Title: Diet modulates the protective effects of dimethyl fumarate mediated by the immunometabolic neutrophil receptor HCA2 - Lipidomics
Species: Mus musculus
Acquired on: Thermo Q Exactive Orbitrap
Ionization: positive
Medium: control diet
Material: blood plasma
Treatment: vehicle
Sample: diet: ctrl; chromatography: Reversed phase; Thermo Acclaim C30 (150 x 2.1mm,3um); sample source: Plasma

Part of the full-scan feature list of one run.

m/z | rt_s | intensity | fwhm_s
1548.162 | 746 | 3.9e5 | 16
1520.857 | 746 | 3.4e5 | 13
1208.727 | 746 | 3.3e5 | 15
1529.877 | 746 | 3.2e5 | 12
880.558 | 746 | 2.6e5 | 19
1180.734 | 746 | 2.5e5 | 18
891.589 | 749 | 2.0e6 | 25
774.929 | 749 | 1.7e6 | 15
928.601 | 749 | 1.0e6 | 28
1594.857 | 749 | 7.7e5 | 19
888.647 | 749 | 7.2e5 | 21
832.621 | 749 | 6.9e5 | 15
859.666 | 749 | 4.4e5 | 22
1491.136 | 749 | 4.0e5 | 24
864.508 | 749 | 3.9e5 | 15
767.615 | 752 | 2.2e6 | 28
503.108 | 752 | 9.8e5 | 12
725.164 | 752 | 8.2e5 | 12
959.578 | 752 | 3.7e5 | 25
756.556 | 755 | 2.2e6 | 12
780.552 | 755 | 2.0e6 | 66
804.552 | 755 | 1.6e6 | 12
830.566 | 755 | 8.3e5 | 28
828.551 | 755 | 8.1e5 | 12
754.617 | 755 | 7.1e5 | 15
664.458 | 755 | 6.8e5 | 43
773.589 | 755 | 4.4e5 | 18
848.652 | 757 | 7.5e6 | 21
875.623 | 757 | 8.1e5 | 11
1473.916 | 760 | 1.2e7 | 15
807.634 | 760 | 9.3e6 | 15
862.631 | 760 | 8.9e6 | 18
766.611 | 760 | 4.7e6 | 27
934.690 | 760 | 2.0e6 | 12
884.614 | 760 | 1.8e6 | 15
870.635 | 760 | 1.5e6 | 21
1501.855 | 760 | 1.3e6 | 12
1438.878 | 760 | 9.2e5 | 12
762.426 | 760 | 7.9e5 | 12
1377.090 | 763 | 8.6e6 | 12
864.647 | 763 | 8.0e6 | 37
781.621 | 763 | 7.3e6 | 16
852.570 | 763 | 5.3e6 | 12
804.626 | 763 | 3.8e6 | 19
631.470 | 763 | 2.8e6 | 12
313.273 | 763 | 2.3e6 | 12
886.628 | 763 | 1.7e6 | 15
762.529 | 763 | 1.7e6 | 12
725.511 | 763 | 9.0e5 | 12
1400.142 | 763 | 7.7e5 | 15
869.562 | 763 | 6.8e5 | 34
683.482 | 763 | 6.5e5 | 12
1155.726 | 763 | 5.6e5 | 19
1253.807 | 763 | 3.9e5 | 15
1234.018 | 767 | 1.1e7 | 13
794.602 | 767 | 9.8e6 | 16
856.643 | 767 | 2.3e6 | 16
960.707 | 767 | 1.8e6 | 16
1524.193 | 767 | 1.2e6 | 16
1387.110 | 767 | 9.1e5 | 12
763.677 | 767 | 8.1e5 | 12
728.559 | 770 | 1.1e7 | 13
619.529 | 770 | 8.9e6 | 16
1261.037 | 770 | 8.1e6 | 9
1550.208 | 770 | 7.9e6 | 16
613.555 | 770 | 5.4e6 | 16
337.273 | 770 | 3.8e6 | 16
1516.167 | 770 | 3.1e6 | 13
966.695 | 770 | 3.0e6 | 13
339.289 | 770 | 2.9e6 | 16
657.484 | 770 | 2.9e6 | 13
751.525 | 770 | 2.5e6 | 19
817.644 | 770 | 2.1e6 | 16
716.596 | 770 | 1.9e6 | 19
776.555 | 770 | 1.6e6 | 16
1755.310 | 770 | 1.4e6 | 12
1456.135 | 770 | 1.3e6 | 9
810.534 | 770 | 1.2e6 | 12
1414.131 | 770 | 1.2e6 | 13
826.571 | 773 | 8.0e6 | 15
1542.182 | 773 | 5.1e6 | 12
1572.191 | 773 | 2.9e6 | 19
850.629 | 773 | 2.8e6 | 18
1560.231 | 773 | 1.8e6 | 16
1514.165 | 773 | 1.7e6 | 12
1564.164 | 773 | 1.6e6 | 15
1514.669 | 773 | 1.5e6 | 9
1191.393 | 773 | 1.1e6 | 12
1587.719 | 773 | 9.3e5 | 13
874.671 | 773 | 9.0e5 | 16
1641.189 | 773 | 8.7e5 | 13
1568.184 | 773 | 7.3e5 | 15
1202.923 | 773 | 6.4e5 | 15
1272.389 | 773 | 6.4e5 | 18
1548.183 | 773 | 6.2e5 | 16
846.673 | 773 | 3.9e5 | 15
872.569 | 773 | 3.9e5 | 24
1225.893 | 773 | 3.8e5 | 15
826.631 | 776 | 1.2e7 | 18
1600.285 | 776 | 9.2e6 | 13
